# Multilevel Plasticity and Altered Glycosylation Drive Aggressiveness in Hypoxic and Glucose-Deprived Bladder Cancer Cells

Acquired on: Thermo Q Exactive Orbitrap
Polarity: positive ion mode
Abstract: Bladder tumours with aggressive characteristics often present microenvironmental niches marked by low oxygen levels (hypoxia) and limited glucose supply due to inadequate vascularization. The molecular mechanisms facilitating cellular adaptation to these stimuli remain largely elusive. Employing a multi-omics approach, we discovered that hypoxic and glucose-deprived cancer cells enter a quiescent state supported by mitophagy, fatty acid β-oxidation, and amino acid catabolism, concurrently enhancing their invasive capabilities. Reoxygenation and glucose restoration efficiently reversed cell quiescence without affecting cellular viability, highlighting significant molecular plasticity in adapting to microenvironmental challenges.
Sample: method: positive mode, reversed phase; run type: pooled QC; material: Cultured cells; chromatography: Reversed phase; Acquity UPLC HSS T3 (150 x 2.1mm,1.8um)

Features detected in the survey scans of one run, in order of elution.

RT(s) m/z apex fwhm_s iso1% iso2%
106 191.0237 7.0e4 78 - -
107 135.9802 1.3e5 22 - -
107 113.9322 1.2e5 13 - -
107 217.1043 1.1e5 5 - -
107 136.0308 9.8e4 20 - -
107 83.0394 6.7e4 47 - -
107 124.0760 6.0e4 51 - -
107 274.9010 5.4e4 16 - -
108 98.5157 6.6e4 21 - -
108 149.0296 6.6e4 7 - -
108 244.9466 6.2e4 26 - -
109 330.2019 2.1e5 4 - -
109 113.9606 1.2e5 18 - -
109 160.9867 7.3e4 189 - -
109 144.1017 5.5e4 9 - -
109 168.0253 5.3e4 12 - -
109 245.9477 5.1e4 13 - -
111 109.0226 1.8e5 13 - -
111 110.5221 1.8e5 21 - -
111 128.1435 1.8e5 10 - -
111 172.1694 6.5e4 26 - -
111 222.9607 5.2e4 12 - -
111 158.0123 4.4e4 8 - -
112 141.9644 9.0e4 14 - -
112 134.0966 6.2e4 22 - -
113 247.1286 1.7e5 8 - -
113 92.5228 6.8e4 37 - -
113 242.0345 5.8e4 44 - -
113 116.0020 5.7e4 12 - -
115 239.1487 1.4e5 5 - -
115 155.0025 7.8e4 83 - -
115 132.5365 6.9e4 23 - -
115 137.9984 5.7e4 20 - -
115 169.9897 5.3e4 10 - -
115 168.1243 5.0e4 25 - -
116 709.7894 2.7e5 8 - -
116 827.9198 1.5e5 5 102 -
117 593.9047 1.9e5 4 - -
117 710.3622 1.8e5 6 - -
117 621.0669 1.8e5 8 - -
117 828.0868 1.4e5 5 - -
117 709.6465 1.2e5 12 - -
119 90.0089 1.7e5 33 - -
119 226.1800 6.9e4 8 - -
119 157.0760 6.0e4 10 - -
120 201.0445 2.5e5 4 - -
120 260.9241 1.7e5 91 - -
120 214.0398 1.2e5 84 - -
120 135.1015 6.9e4 38 - -
120 175.1117 4.9e4 10 - -
121 242.0107 2.4e5 5 - -
121 121.1013 2.2e5 311 - -
121 109.0226 1.9e5 10 - -
121 300.2013 1.1e5 9 - -
121 185.1175 9.7e4 26 - -
121 131.0857 8.4e4 181 - -
122 617.9474 1.9e5 15 - -
122 706.0805 1.1e5 14 - -
122 618.1977 1.1e5 13 - -
122 618.3230 7.6e4 13 - -
122 107.0713 5.5e4 44 - -
124 706.2236 1.3e5 12 - -
124 130.9774 1.3e5 285 - -
124 705.9373 1.2e5 12 - -
125 149.0961 2.1e5 75 - -
125 618.0725 2.0e5 13 - -
125 90.0089 1.9e5 10 - -
125 113.9313 1.6e5 70 - -
125 148.1120 1.2e5 22 - -
125 110.0604 8.4e4 478 - -
125 154.9964 6.7e4 14 - -
125 153.0109 5.1e4 12 - -
126 139.0752 1.1e5 201 - -
126 206.1174 9.0e4 22 - -
126 180.9599 5.1e4 13 - -
128 344.2275 1.6e5 8 - -
128 168.1099 6.9e4 17 - -
128 244.9467 5.6e4 15 - -
128 176.9593 5.4e4 13 - -
129 162.0705 1.6e5 216 - -
129 154.9965 7.4e4 6 - -
129 150.9510 7.0e4 14 - -
129 102.0635 5.3e4 21 - -
130 150.1276 1.5e5 155 - -
130 299.9128 1.1e5 235 - -
130 136.0386 1.0e5 12 - -
130 113.9769 9.5e4 26 - -
130 218.9841 8.7e4 106 - -
130 136.0046 8.3e4 9 - -
130 113.9510 7.4e4 9 - -
130 129.0544 5.3e4 28 - -
131 208.9547 8.4e4 178 - -
133 109.0226 2.5e5 5 - -
133 388.2538 2.0e5 5 - -
133 144.1747 8.5e4 14 - -
133 246.9355 7.6e4 46 - -
133 109.0764 6.0e4 17 - -
133 112.0761 5.9e4 17 - -
134 90.0089 2.0e5 5 - -
134 248.9004 1.8e5 234 - -
